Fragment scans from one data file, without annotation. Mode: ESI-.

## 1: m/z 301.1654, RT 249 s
{"mass": [183.1391,258.0771,259.0805,301.1665], "rel_int": [31,14,100,11]}

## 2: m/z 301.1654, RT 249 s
{"mass": [183.1391,258.0772,259.0806,301.1667], "rel_int": [41,14,100,17]}

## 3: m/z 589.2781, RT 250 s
{"mass": [589.2779], "rel_int": [100]}

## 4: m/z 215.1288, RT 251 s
{"mass": [215.1289], "rel_int": [100]}

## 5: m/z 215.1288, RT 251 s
{"mass": [153.1284,215.1287], "rel_int": [40,100]}

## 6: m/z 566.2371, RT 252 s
{"mass": [566.2372], "rel_int": [100]}

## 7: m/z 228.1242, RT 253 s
{"mass": [84.0454,228.1251], "rel_int": [100,14]}

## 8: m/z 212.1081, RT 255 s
{"mass": [196.0768,212.1082], "rel_int": [20,100]}

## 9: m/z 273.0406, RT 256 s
{"mass": [273.0406], "rel_int": [100]}

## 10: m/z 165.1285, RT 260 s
{"mass": [165.1284], "rel_int": [100]}

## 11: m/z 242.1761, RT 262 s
{"mass": [242.1761], "rel_int": [100]}

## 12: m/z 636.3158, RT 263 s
{"mass": [636.3157], "rel_int": [100]}

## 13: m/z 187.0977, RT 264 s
{"mass": [125.0973,187.0979], "rel_int": [100,76]}

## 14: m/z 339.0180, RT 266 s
{"mass": [259.0612,339.0180], "rel_int": [90,100]}

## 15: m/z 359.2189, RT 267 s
{"mass": [359.2189], "rel_int": [100]}

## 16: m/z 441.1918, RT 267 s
{"mass": [213.0923,441.1927], "rel_int": [17,100]}

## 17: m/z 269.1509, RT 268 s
{"mass": [155.0828,269.1510], "rel_int": [59,100]}

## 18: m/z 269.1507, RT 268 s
{"mass": [155.0828,269.1508], "rel_int": [100,93]}

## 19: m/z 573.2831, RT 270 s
{"mass": [573.2831], "rel_int": [100]}

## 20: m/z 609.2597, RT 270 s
{"mass": [609.2596], "rel_int": [100]}

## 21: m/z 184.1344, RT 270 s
{"mass": [184.1137,184.1347], "rel_int": [23,100]}

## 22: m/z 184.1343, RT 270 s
{"mass": [184.1343], "rel_int": [100]}

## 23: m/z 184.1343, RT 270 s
{"mass": [156.1395,184.1341], "rel_int": [14,100]}

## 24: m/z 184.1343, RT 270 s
{"mass": [156.1393,184.1347], "rel_int": [22,100]}

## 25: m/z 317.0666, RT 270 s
{"mass": [317.0666], "rel_int": [100]}

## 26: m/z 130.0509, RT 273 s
{"mass": [130.0509], "rel_int": [100]}

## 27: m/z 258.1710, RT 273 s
{"mass": [130.0509,258.1711], "rel_int": [2,100]}

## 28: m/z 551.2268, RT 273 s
{"mass": [78.9591,551.2275], "rel_int": [82,100]}

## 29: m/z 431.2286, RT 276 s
{"mass": [431.2286], "rel_int": [100]}

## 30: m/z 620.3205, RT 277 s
{"mass": [620.3205], "rel_int": [100]}

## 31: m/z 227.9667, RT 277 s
{"mass": [78.9187,227.9668], "rel_int": [100,15]}

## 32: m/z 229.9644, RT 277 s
{"mass": [80.9167,229.9647], "rel_int": [100,16]}

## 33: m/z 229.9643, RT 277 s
{"mass": [80.9166,185.9744,229.9644], "rel_int": [100,6,38]}

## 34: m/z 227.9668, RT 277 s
{"mass": [78.9188,227.9670], "rel_int": [100,43]}

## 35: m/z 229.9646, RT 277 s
{"mass": [80.9169,229.9648], "rel_int": [100,38]}

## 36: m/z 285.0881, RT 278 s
{"mass": [78.9589,137.0358,241.0984,285.0892], "rel_int": [100,16,40,7]}

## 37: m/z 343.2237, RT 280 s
{"mass": [343.2238], "rel_int": [100]}

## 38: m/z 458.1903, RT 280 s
{"mass": [457.1869,458.1902], "rel_int": [100,28]}

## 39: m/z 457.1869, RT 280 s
{"mass": [457.1879], "rel_int": [100]}

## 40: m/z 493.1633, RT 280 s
{"mass": [117.0193,313.1811,425.1499,457.1871,493.1598], "rel_int": [13,11,12,52,100]}

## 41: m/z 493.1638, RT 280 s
{"mass": [425.1514,457.1875,493.1573], "rel_int": [20,49,100]}

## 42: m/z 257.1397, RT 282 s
{"mass": [257.1396], "rel_int": [100]}

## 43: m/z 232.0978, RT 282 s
{"mass": [188.1081,232.0980], "rel_int": [33,100]}

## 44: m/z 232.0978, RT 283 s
{"mass": [188.1082,232.0981], "rel_int": [31,100]}

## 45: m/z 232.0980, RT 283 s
{"mass": [188.1083,232.0982], "rel_int": [32,100]}

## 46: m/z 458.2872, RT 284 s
{"mass": [458.2872], "rel_int": [100]}

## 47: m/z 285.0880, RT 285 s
{"mass": [285.0881], "rel_int": [100]}

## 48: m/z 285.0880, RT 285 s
{"mass": [243.0777,285.0884], "rel_int": [100,48]}

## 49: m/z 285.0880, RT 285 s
{"mass": [243.0776,285.0883], "rel_int": [68,100]}

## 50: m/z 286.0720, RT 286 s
{"mass": [286.0720], "rel_int": [100]}

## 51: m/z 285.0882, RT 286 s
{"mass": [243.0778,285.0885], "rel_int": [90,100]}

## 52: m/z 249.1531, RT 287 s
{"mass": [249.1531], "rel_int": [100]}

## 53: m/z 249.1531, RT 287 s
{"mass": [79.9573,249.1534], "rel_int": [18,100]}

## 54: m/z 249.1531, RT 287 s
{"mass": [79.9573,249.1533], "rel_int": [17,100]}

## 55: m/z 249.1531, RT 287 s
{"mass": [79.9573,249.1532], "rel_int": [18,100]}

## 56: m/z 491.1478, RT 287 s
{"mass": [491.1440], "rel_int": [100]}

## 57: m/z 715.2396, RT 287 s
{"mass": [244.0379,259.0614], "rel_int": [3,100]}

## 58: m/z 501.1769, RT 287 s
{"mass": [455.1718,501.1788], "rel_int": [100,66]}

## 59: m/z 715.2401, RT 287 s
{"mass": [259.0616], "rel_int": [100]}

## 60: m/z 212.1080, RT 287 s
{"mass": [212.1081], "rel_int": [100]}
